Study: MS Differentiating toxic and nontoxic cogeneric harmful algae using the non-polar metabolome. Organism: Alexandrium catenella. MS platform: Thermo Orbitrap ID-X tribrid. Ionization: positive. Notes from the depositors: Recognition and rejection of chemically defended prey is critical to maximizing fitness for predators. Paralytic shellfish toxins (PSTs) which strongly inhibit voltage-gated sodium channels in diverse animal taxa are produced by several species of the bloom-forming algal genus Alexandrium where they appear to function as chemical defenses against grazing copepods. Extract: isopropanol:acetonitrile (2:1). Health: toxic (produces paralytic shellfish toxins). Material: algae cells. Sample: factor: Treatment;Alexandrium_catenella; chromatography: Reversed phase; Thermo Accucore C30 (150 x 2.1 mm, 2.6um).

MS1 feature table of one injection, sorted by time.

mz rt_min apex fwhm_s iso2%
626.426 2.10 5.7e5 4 -
478.410 2.10 5.5e5 3 -
1298.395 2.10 4.5e5 3 57
576.418 2.10 3.9e5 3 -
641.188 2.11 2.5e6 4 17
725.240 2.11 9.1e5 3 15
473.345 2.11 6.2e5 3 -
413.287 2.11 6.1e5 3 -
640.180 2.11 5.8e5 3 -
635.466 2.11 4.2e5 2 -
682.215 2.11 4.1e5 3 -
496.421 2.12 1.2e6 3 -
663.170 2.12 7.3e5 4 -
540.447 2.12 7.2e5 4 -
664.430 2.12 4.9e5 3 -
658.542 2.12 3.6e5 3 -
452.395 2.13 1.3e6 3 -
429.319 2.13 8.7e5 3 -
407.337 2.13 6.3e5 3 -
708.456 2.13 5.7e5 3 -
584.473 2.13 4.7e5 4 -
620.404 2.13 3.7e5 3 -
752.483 2.13 3.7e5 3 -
380.337 2.14 2.4e6 3 -
363.311 2.14 1.9e6 3 9
408.368 2.14 1.5e6 3 -
618.380 2.14 1.5e6 3 8
548.301 2.14 9.1e5 3 -
364.306 2.14 7.7e5 3 -
856.557 2.14 7.5e5 3 23
474.778 2.14 5.9e5 3 -
632.395 2.14 5.7e5 3 -
392.337 2.14 5.5e5 3 -
385.292 2.14 5.2e5 3 -
701.282 2.14 4.1e5 3 -
450.415 2.14 4.1e5 3 -
576.332 2.15 1.1e6 3 -
531.274 2.15 7.7e5 3 -
596.416 2.15 7.3e5 3 -
473.779 2.15 4.8e5 4 -
660.429 2.15 4.4e5 3 -
640.442 2.16 3.0e6 3 6
319.284 2.16 1.9e6 3 -
364.342 2.16 1.8e6 3 -
654.458 2.16 8.2e5 4 -
590.351 2.16 6.2e5 4 -
834.615 2.16 5.8e5 7 -
341.266 2.16 5.4e5 2 -
719.463 2.16 3.6e5 5 -
732.484 2.16 3.8e6 4 13
1283.700 2.16 1.6e6 3 30
336.311 2.16 1.3e6 3 -
1278.745 2.16 1.3e6 3 38
630.379 2.16 9.8e5 3 -
978.542 2.16 9.0e5 6 -
675.401 2.16 8.8e5 5 -
790.589 2.16 8.2e5 7 -
535.321 2.16 7.2e5 3 -
312.362 2.16 7.0e5 3 -
481.786 2.16 6.7e5 3 -
704.452 2.16 6.6e5 4 -
744.505 2.16 6.1e5 3 -
420.311 2.16 4.3e5 4 -
690.436 2.16 4.0e5 4 -
538.810 2.16 3.6e5 3 -
836.588 2.16 3.5e5 3 -
854.493 2.17 3.3e6 3 11
480.787 2.17 8.2e5 3 -
352.321 2.17 7.6e5 6 -
598.453 2.17 5.5e5 3 -
642.479 2.17 4.6e5 3 -
692.473 2.17 3.6e5 4 -
637.305 2.18 1.8e6 3 -
488.794 2.18 1.1e6 3 -
746.563 2.18 1.0e6 6 -
487.795 2.18 9.4e5 4 -
868.524 2.18 6.5e5 6 -
285.290 2.18 6.2e5 3 -
369.348 2.18 5.5e5 4 -
536.479 2.18 5.1e5 3 -
510.364 2.18 4.6e5 3 -
710.395 2.18 4.0e5 2 -
636.479 2.18 3.8e5 3 -
792.505 2.18 3.6e5 2 -
537.811 2.18 3.6e5 3 -
656.452 2.19 3.0e6 3 8
702.536 2.19 1.3e6 6 6
353.389 2.19 1.1e6 4 -
962.547 2.19 7.8e5 4 -
818.542 2.19 6.7e5 7 -
968.555 2.19 4.8e5 8 -
554.426 2.19 4.6e5 4 -
420.332 2.19 3.7e5 3 -
448.363 2.19 3.5e5 3 -
980.558 2.20 1.8e6 7 22
609.198 2.20 1.7e6 3 14
658.510 2.20 1.5e6 4 -
669.256 2.20 1.3e6 4 11
1217.389 2.20 6.4e5 3 49
693.250 2.20 4.8e5 3 -
985.513 2.20 4.7e5 6 18
936.683 2.20 4.1e5 6 -
674.463 2.20 3.9e5 3 -
834.573 2.20 3.7e5 7 -
614.484 2.21 1.5e6 6 7
584.416 2.21 1.0e6 3 -
538.371 2.21 6.9e5 3 -
665.500 2.21 3.7e5 3 -
804.562 2.22 3.3e6 3 15
369.384 2.22 1.5e6 3 -
664.419 2.22 7.6e5 3 -
964.563 2.22 7.4e5 8 20
631.180 2.22 3.8e5 4 -
836.552 2.22 3.5e5 9 -
570.458 2.23 2.0e6 4 -
904.593 2.23 6.3e5 3 -
820.557 2.23 5.9e5 9 -
526.431 2.24 2.1e6 3 -
430.389 2.24 1.4e6 3 -
694.521 2.24 5.2e5 3 -
788.567 2.24 4.2e5 4 -
482.405 2.25 2.1e6 3 -
772.521 2.25 1.8e6 3 10
774.552 2.25 1.8e6 3 18
1357.801 2.25 1.3e6 3 46
794.503 2.25 1.1e6 3 -
1352.845 2.25 8.5e5 3 34
599.410 2.25 5.9e5 8 -
1380.877 2.25 5.4e5 2 32
510.437 2.25 3.6e5 3 -
816.490 2.26 3.8e6 5 12
371.101 2.26 2.8e6 3 14
821.445 2.26 1.4e6 4 17
803.434 2.26 1.1e6 3 -
882.609 2.26 1.0e6 4 -
680.473 2.26 9.6e5 3 -
537.149 2.26 8.9e5 3 27
898.604 2.26 8.7e5 3 19
372.101 2.26 5.6e5 3 -
892.657 2.26 4.8e5 6 -
466.410 2.26 4.2e5 3 -
694.489 2.26 3.5e5 3 -
438.379 2.27 2.0e6 3 -
848.631 2.27 6.8e5 3 -
798.479 2.27 6.7e5 3 -
806.453 2.27 5.7e5 7 -
691.467 2.27 4.2e5 4 -
616.408 2.27 3.5e5 7 -
394.353 2.27 1.5e6 3 -
388.394 2.27 1.0e6 3 -
804.605 2.27 1.0e6 3 15
381.420 2.27 8.5e5 3 -
377.326 2.27 8.5e5 3 -
636.447 2.27 7.3e5 3 -
669.454 2.27 6.1e5 3 -
666.458 2.27 5.4e5 4 -
422.384 2.27 5.3e5 3 -
801.498 2.27 4.8e5 12 -
723.542 2.27 4.1e5 3 -
765.457 2.27 3.7e5 5 -
786.552 2.27 3.5e5 6 -
532.421 2.28 2.2e6 3 -
854.555 2.28 1.7e6 3 33
625.428 2.28 9.5e5 3 -
647.441 2.28 8.1e5 3 -
568.442 2.28 5.3e5 2 -
786.537 2.28 4.9e5 3 -
783.552 2.28 4.0e5 4 -
782.482 2.28 3.5e5 4 -
760.578 2.29 1.2e6 3 -
289.216 2.29 7.3e5 3 -
333.300 2.29 7.0e5 3 -
488.794 2.29 6.7e5 3 -
350.326 2.29 6.4e5 3 -
488.297 2.29 4.2e5 3 -
378.358 2.29 4.2e5 3 -
487.795 2.29 4.1e5 4 -
805.450 2.30 9.7e5 8 -
603.415 2.30 7.3e5 4 -
848.588 2.30 4.9e5 2 -
1001.596 2.30 4.7e5 4 -
550.875 2.30 4.3e5 4 -
528.862 2.30 3.8e5 6 -
672.526 2.31 2.3e6 3 9
772.536 2.31 1.8e6 4 -
716.552 2.31 1.7e6 3 9
818.505 2.31 8.7e5 4 15
800.495 2.31 8.5e5 12 -
581.401 2.31 7.6e5 3 -
501.811 2.31 6.9e5 4 -
1013.545 2.31 5.9e5 5 -
990.579 2.31 5.4e5 4 -
494.803 2.31 4.2e5 4 -
506.849 2.31 4.0e5 5 -
495.802 2.31 3.9e5 4 -
823.461 2.31 3.7e5 4 -
1008.589 2.32 2.2e6 5 23
427.303 2.32 2.1e6 3 -
1473.963 2.32 1.6e6 3 44
840.539 2.32 1.0e6 3 34
